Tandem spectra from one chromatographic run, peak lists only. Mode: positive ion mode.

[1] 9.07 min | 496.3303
496.330 = 100
493.351 = 30
494.352 = 16
313.273 = 12
109.100 = 6
494.573 = 6
227.126 = 6
125.095 = 6
173.132 = 5
181.087 = 5
177.090 = 4
139.114 = 4
239.089 = 4

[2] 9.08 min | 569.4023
569.402 = 100
282.281 = 17
283.281 = 16
311.316 = 16
566.629 = 12
567.389 = 12
310.311 = 9
566.366 = 5
328.339 = 5
163.109 = 4
567.578 = 4
209.121 = 4
312.318 = 4
299.300 = 3
566.570 = 3
225.115 = 3
245.144 = 3
284.283 = 3

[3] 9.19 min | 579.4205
579.423 = 100
577.405 = 81
576.395 = 17
545.340 = 11
151.113 = 4
233.074 = 4
253.111 = 4
517.366 = 4
519.359 = 4
577.477 = 4
97.101 = 4
283.264 = 4

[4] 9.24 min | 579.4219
579.422 = 100
577.407 = 72
576.397 = 14
95.086 = 6
184.888 = 5
279.156 = 5
576.489 = 5
255.123 = 5
263.163 = 4
576.584 = 4
209.074 = 4

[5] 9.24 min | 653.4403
653.439 = 100
651.437 = 36
650.467 = 13
211.098 = 10
465.341 = 8
177.090 = 5
381.352 = 5
221.085 = 5
310.180 = 4
311.293 = 4
97.066 = 4

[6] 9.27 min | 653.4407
653.439 = 100
651.454 = 44
650.442 = 12
211.097 = 10
109.099 = 9
465.337 = 8
181.083 = 7
650.394 = 6
135.118 = 5
123.042 = 5
167.071 = 5
297.278 = 5
466.327 = 5

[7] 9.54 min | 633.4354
633.436 = 100
631.421 = 49
630.446 = 9
307.189 = 7
333.205 = 7
253.138 = 7
630.417 = 7
197.081 = 7
283.258 = 5
295.152 = 5
237.111 = 5
151.115 = 5
493.347 = 5
137.090 = 5
181.085 = 5
221.077 = 5
317.171 = 5

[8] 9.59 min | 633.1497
633.151 = 100
631.419 = 10
357.067 = 7
358.072 = 5
355.071 = 4
285.011 = 3
630.439 = 2
283.264 = 2
195.104 = 2
287.012 = 2
191.076 = 2
373.100 = 2
449.327 = 2
299.054 = 2
223.093 = 2
356.078 = 2
631.363 = 2
301.060 = 2
288.010 = 2
311.294 = 2
577.405 = 2
281.048 = 2

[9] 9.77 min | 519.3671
519.367 = 100
517.376 = 23
517.429 = 10
135.082 = 7
265.137 = 7

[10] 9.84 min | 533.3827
495.300 = 100
533.380 = 77
496.304 = 33
531.366 = 23
361.196 = 18
282.277 = 12
531.430 = 11
305.130 = 10
237.112 = 7
417.261 = 7
119.085 = 6
80.949 = 6
197.078 = 6
123.042 = 5
185.134 = 5
531.271 = 5
242.852 = 5
145.102 = 5
159.118 = 5
211.150 = 5

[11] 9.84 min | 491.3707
489.355 = 100
491.371 = 77
233.115 = 23
184.888 = 21
123.041 = 18
361.192 = 17
362.199 = 14
403.316 = 13
209.116 = 12

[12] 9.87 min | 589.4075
589.408 = 100
587.550 = 75
587.439 = 7
587.396 = 6
333.168 = 4
307.190 = 3
184.888 = 3
197.080 = 3
236.235 = 3
586.451 = 3
331.145 = 2

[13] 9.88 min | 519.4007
519.403 = 100
261.146 = 88
517.382 = 80
237.147 = 79
517.353 = 54
517.469 = 13
270.315 = 8
475.329 = 8
211.094 = 8
97.066 = 7
262.153 = 7

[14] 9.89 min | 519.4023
519.402 = 100
517.353 = 56
237.148 = 55
261.146 = 54
517.383 = 49
517.467 = 11
262.149 = 10
516.404 = 9
298.352 = 8
111.083 = 7
238.149 = 6
184.892 = 5
233.079 = 5
177.129 = 5
113.061 = 5
135.120 = 5
517.270 = 5

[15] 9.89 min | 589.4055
587.549 = 100
589.406 = 97
333.171 = 13
587.416 = 12
184.890 = 5
587.492 = 5
209.077 = 5
197.079 = 4
123.041 = 4
558.013 = 4
97.101 = 4
586.428 = 4
449.315 = 4
195.140 = 3
343.176 = 3

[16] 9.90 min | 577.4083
577.408 = 100
575.399 = 39
575.510 = 11
184.891 = 7
519.373 = 6
319.151 = 6
278.142 = 5
281.168 = 5
259.128 = 5
293.146 = 5
574.413 = 5
574.488 = 5
183.106 = 4
541.395 = 4
263.163 = 4
277.144 = 4

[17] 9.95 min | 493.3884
491.371 = 100
209.118 = 11
493.388 = 10
210.119 = 7
149.097 = 6
491.295 = 6
97.065 = 5
491.261 = 5
95.086 = 4
125.062 = 4
490.349 = 4
81.071 = 4
184.888 = 4
193.089 = 3
123.042 = 3
121.103 = 3

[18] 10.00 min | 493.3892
491.374 = 100
209.118 = 58
125.059 = 12
149.096 = 11
163.113 = 11
191.104 = 9
167.105 = 6
173.093 = 6
493.384 = 6
491.260 = 6
227.126 = 6
155.112 = 5
197.078 = 5
161.096 = 5
189.096 = 5

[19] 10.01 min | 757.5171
757.518 = 100
755.529 = 14
533.387 = 9
251.126 = 7
285.816 = 7
754.508 = 6
464.299 = 5
164.080 = 5

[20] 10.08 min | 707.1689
707.169 = 100
357.064 = 6
356.070 = 6
705.511 = 6
705.467 = 5
184.073 = 5
355.071 = 3
703.500 = 3
300.062 = 3
704.514 = 2
704.473 = 2
360.029 = 2
181.086 = 2
361.021 = 2
283.051 = 2
358.063 = 1
237.109 = 1
372.095 = 1
403.244 = 1

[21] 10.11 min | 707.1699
707.169 = 100
705.479 = 10
704.483 = 6
355.071 = 6
184.072 = 4
223.064 = 3
704.546 = 3
357.073 = 3
356.071 = 2
705.380 = 2
419.241 = 2
123.043 = 2
703.475 = 2
361.025 = 2
358.074 = 2
284.816 = 2
299.062 = 2
373.105 = 2
704.423 = 2
705.632 = 2
430.083 = 2
431.086 = 2

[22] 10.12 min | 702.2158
355.073 = 100
356.072 = 72
359.029 = 70
299.064 = 53
223.065 = 36
429.091 = 36
225.047 = 31
699.485 = 30
357.069 = 29
699.451 = 28
285.010 = 26
372.104 = 24
360.031 = 21
445.119 = 20
300.057 = 20
700.480 = 20
286.011 = 19
361.024 = 19
528.481 = 18
184.080 = 17
209.079 = 17
371.102 = 17

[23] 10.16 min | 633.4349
633.431 = 100
631.427 = 26
349.161 = 6
412.360 = 5
184.889 = 5
630.401 = 5
577.408 = 5
209.071 = 4
295.154 = 4
181.087 = 4
615.431 = 4

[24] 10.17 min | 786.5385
786.540 = 100
284.813 = 10
486.275 = 8
504.279 = 7
783.584 = 5
153.088 = 5
148.004 = 4
784.518 = 4
411.362 = 3
371.242 = 3
487.271 = 3
506.278 = 3

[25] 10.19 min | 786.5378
786.537 = 100
486.267 = 13
487.265 = 8
784.559 = 6
783.596 = 5
619.485 = 5
783.550 = 5
505.283 = 5
504.271 = 4
622.449 = 4
148.006 = 4
184.071 = 4
284.815 = 4
784.510 = 3
171.062 = 3

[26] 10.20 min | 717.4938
717.493 = 100
715.500 = 18
431.274 = 11
561.404 = 10
715.431 = 10
433.221 = 9
714.457 = 8
562.399 = 7
165.095 = 7
284.811 = 7
714.592 = 7
561.446 = 6
255.122 = 6
184.892 = 6
139.078 = 5

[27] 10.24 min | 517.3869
233.115 = 100
517.386 = 37
234.117 = 20
235.129 = 11
251.129 = 5
515.400 = 4
515.443 = 4
515.356 = 3
123.042 = 3
193.121 = 2
225.109 = 2
197.077 = 2
184.890 = 2
237.112 = 2
514.414 = 2
515.306 = 2

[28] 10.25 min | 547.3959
547.396 = 100
298.349 = 48
545.391 = 27
296.256 = 14
184.887 = 6
265.145 = 6
80.948 = 6

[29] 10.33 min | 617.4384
617.439 = 100
540.006 = 89
477.993 = 39
558.017 = 29
475.994 = 23
333.167 = 21
393.969 = 19
331.954 = 15
455.986 = 13
413.979 = 12
615.422 = 12
351.962 = 12
415.976 = 9
541.006 = 5
269.935 = 5
289.940 = 5
395.962 = 5
329.958 = 5
331.150 = 5
457.986 = 4
373.963 = 4
291.943 = 4

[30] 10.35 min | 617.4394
617.438 = 100
540.006 = 95
477.990 = 44
558.018 = 39
475.994 = 28
393.971 = 23
455.988 = 18
413.975 = 18
331.954 = 15
333.169 = 11
351.959 = 11
289.945 = 11
415.974 = 11
457.984 = 9
353.955 = 9
541.010 = 9
615.426 = 9
291.939 = 7
395.967 = 6
329.956 = 6
269.939 = 6
373.964 = 6

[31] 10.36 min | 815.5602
815.560 = 100
813.506 = 8
209.083 = 4
385.172 = 3

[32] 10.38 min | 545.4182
261.146 = 100
545.416 = 62
262.151 = 19
543.397 = 7
298.355 = 6
80.948 = 5
237.115 = 4
543.352 = 4
543.479 = 3
179.106 = 3
267.124 = 3

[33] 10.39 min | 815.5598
815.558 = 100
813.502 = 4
813.613 = 3
813.675 = 3
184.080 = 2
193.083 = 2
253.101 = 2

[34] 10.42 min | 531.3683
531.365 = 100
144.065 = 6
529.359 = 5
133.103 = 5
145.099 = 5
171.118 = 4
190.905 = 4
444.370 = 4
159.118 = 4
184.888 = 3
237.161 = 3
105.066 = 3
121.100 = 3
173.132 = 3
249.151 = 3
119.086 = 3

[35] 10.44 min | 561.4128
561.411 = 100
310.312 = 12
559.513 = 10
559.395 = 9
282.281 = 8
559.332 = 3
98.919 = 3
149.132 = 3
153.092 = 3
558.436 = 3
559.124 = 2
125.096 = 2

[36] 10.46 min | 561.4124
561.411 = 100
559.514 = 13
282.278 = 12
310.313 = 11
559.396 = 10
558.494 = 7
123.041 = 7
279.229 = 5
275.126 = 4
327.339 = 4
206.891 = 3
299.304 = 3
559.270 = 2
255.126 = 2

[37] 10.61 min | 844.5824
844.581 = 100
142.939 = 5
842.583 = 4
841.591 = 3

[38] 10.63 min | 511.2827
142.938 = 100
509.482 = 75
509.261 = 10
209.076 = 7
181.081 = 6
509.417 = 5
160.950 = 5
144.934 = 5
193.087 = 5
508.585 = 5
453.251 = 4
80.950 = 4
95.085 = 4

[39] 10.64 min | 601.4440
317.174 = 100
411.362 = 67
601.443 = 26
318.174 = 19
412.366 = 19
319.179 = 6
599.424 = 6
413.369 = 5
315.158 = 3
599.497 = 3

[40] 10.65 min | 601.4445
411.364 = 100
317.174 = 51
412.368 = 33
601.444 = 16
318.177 = 7
413.373 = 4
599.427 = 3

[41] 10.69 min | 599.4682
411.363 = 100
317.173 = 50
412.366 = 36
318.180 = 11
597.313 = 3
413.371 = 2

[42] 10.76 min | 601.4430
317.173 = 100
601.447 = 42
318.181 = 18
411.364 = 12
319.186 = 9
315.157 = 8
123.040 = 5
599.442 = 4
412.370 = 4
209.081 = 3
181.082 = 3
197.077 = 3

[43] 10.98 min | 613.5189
613.513 = 100
610.079 = 10
317.173 = 9
611.507 = 7
610.406 = 7
333.280 = 6
137.058 = 5
195.101 = 5
181.084 = 4
553.299 = 4
369.195 = 4
293.178 = 4
265.109 = 4
280.262 = 4
282.275 = 4
328.239 = 4

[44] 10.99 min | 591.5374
589.440 = 100
589.525 = 25
265.251 = 22
311.295 = 22
247.242 = 20
135.118 = 17
109.103 = 15
142.939 = 14
248.245 = 10
588.549 = 10
163.146 = 9
123.118 = 9
97.068 = 8
310.317 = 8
177.166 = 8
365.160 = 8
421.226 = 8
266.255 = 8
121.100 = 7
167.141 = 7
125.095 = 7
165.051 = 7

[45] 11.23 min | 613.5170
613.516 = 100
333.278 = 14
611.307 = 8
123.043 = 6
611.484 = 6
251.128 = 5
107.967 = 5
181.083 = 5
611.436 = 4
164.922 = 4
163.073 = 4
217.107 = 4
237.113 = 4
223.096 = 4
611.410 = 4
385.186 = 3
283.265 = 3
311.153 = 3
267.121 = 3
323.147 = 3

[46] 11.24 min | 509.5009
254.249 = 100
282.280 = 86
283.287 = 21
507.326 = 21
226.219 = 20
310.311 = 20
253.262 = 19
299.307 = 17
255.254 = 16
271.277 = 14
209.081 = 13
281.300 = 12
227.221 = 10
283.117 = 9
142.937 = 8
327.342 = 8
181.084 = 8
311.313 = 8
506.335 = 6
251.129 = 6
341.151 = 5
123.042 = 5

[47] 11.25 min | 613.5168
613.516 = 100
333.280 = 7
237.109 = 6
209.081 = 5
303.232 = 4
309.165 = 4
255.115 = 4
611.338 = 4
123.041 = 4
323.147 = 3
611.427 = 3
447.293 = 3

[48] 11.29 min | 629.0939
629.091 = 100
627.539 = 10
317.176 = 8
626.555 = 7
347.216 = 6
279.122 = 5
386.380 = 4
123.043 = 4
295.117 = 3
237.105 = 3
137.059 = 3
311.146 = 3
169.049 = 3
381.188 = 3
627.462 = 3
627.313 = 3
319.187 = 3

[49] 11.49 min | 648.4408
648.440 = 100
645.466 = 8
646.502 = 5
181.085 = 4
421.222 = 4
209.077 = 4
193.079 = 3
226.951 = 3
123.043 = 3
237.112 = 3

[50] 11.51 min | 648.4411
648.441 = 100
123.042 = 6
645.514 = 5
645.457 = 5
646.541 = 4
646.461 = 3
181.084 = 3
209.081 = 3
237.110 = 3
197.079 = 3
646.511 = 3
267.115 = 3

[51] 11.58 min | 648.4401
648.441 = 100
80.949 = 3
645.479 = 3
123.042 = 3
82.946 = 3
181.084 = 3
585.461 = 3
646.467 = 3
295.148 = 2
341.153 = 2
216.923 = 2
233.078 = 2
193.082 = 2
237.107 = 2
307.187 = 2
621.423 = 2
645.564 = 2
247.131 = 2
335.145 = 2

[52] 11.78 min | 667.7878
667.788 = 100
311.294 = 7
197.080 = 7
665.573 = 6
665.959 = 4
664.471 = 4
184.889 = 3
665.349 = 3
352.184 = 3
383.171 = 3
323.151 = 3
177.090 = 3
235.094 = 3

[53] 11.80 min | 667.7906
667.785 = 100
311.297 = 8
665.429 = 5
181.084 = 4
665.565 = 3
312.298 = 3
664.493 = 3
602.539 = 3
237.106 = 3
211.090 = 3
665.381 = 3

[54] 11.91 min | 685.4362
685.436 = 100

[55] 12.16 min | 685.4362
685.435 = 100
683.432 = 5
158.963 = 2
281.141 = 2
123.043 = 2
295.153 = 2
403.260 = 2
253.140 = 2
311.145 = 2
347.216 = 2
237.110 = 2
243.941 = 1

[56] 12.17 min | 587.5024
587.501 = 100
123.043 = 7
585.534 = 7
181.084 = 4
305.242 = 4
183.065 = 4
197.112 = 3
584.546 = 3
179.069 = 3
137.058 = 3
267.119 = 3
585.457 = 3
217.110 = 3
239.086 = 3
321.167 = 3

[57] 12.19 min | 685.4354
685.436 = 100
683.441 = 5
226.952 = 4
683.347 = 3
181.085 = 3
216.926 = 2
233.111 = 2
367.172 = 2
123.038 = 2
195.099 = 2
249.146 = 2
197.077 = 2
221.111 = 2
255.110 = 2
129.991 = 2
381.216 = 2
137.060 = 2
269.133 = 2
403.257 = 2
683.582 = 2

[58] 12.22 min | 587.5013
587.502 = 100
585.441 = 5
209.079 = 5
305.251 = 5
216.923 = 4
181.085 = 4
585.486 = 4
90.975 = 4
121.064 = 3
584.594 = 3
197.078 = 3
255.121 = 3
291.157 = 3
558.017 = 3
585.545 = 3
191.110 = 3

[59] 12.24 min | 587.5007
587.502 = 100
123.042 = 7
585.530 = 6
585.466 = 5
193.081 = 5
209.077 = 5
305.244 = 4
137.056 = 4
181.085 = 4
295.150 = 4
283.118 = 4
267.122 = 3
251.128 = 3
223.090 = 3
531.386 = 3
353.163 = 3

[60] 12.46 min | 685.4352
685.435 = 100
158.964 = 6
251.127 = 6
137.058 = 5
683.430 = 5
683.623 = 5
123.046 = 5
211.090 = 4
683.578 = 4
226.954 = 4
197.082 = 4
425.214 = 3
683.345 = 3

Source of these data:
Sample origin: Homo sapiens
Mass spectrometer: maXis
Study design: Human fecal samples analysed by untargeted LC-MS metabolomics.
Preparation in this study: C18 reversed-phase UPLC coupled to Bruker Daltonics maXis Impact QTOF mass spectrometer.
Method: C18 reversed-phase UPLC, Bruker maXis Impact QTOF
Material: feces
Project: ONR - Human- QTOF
Repository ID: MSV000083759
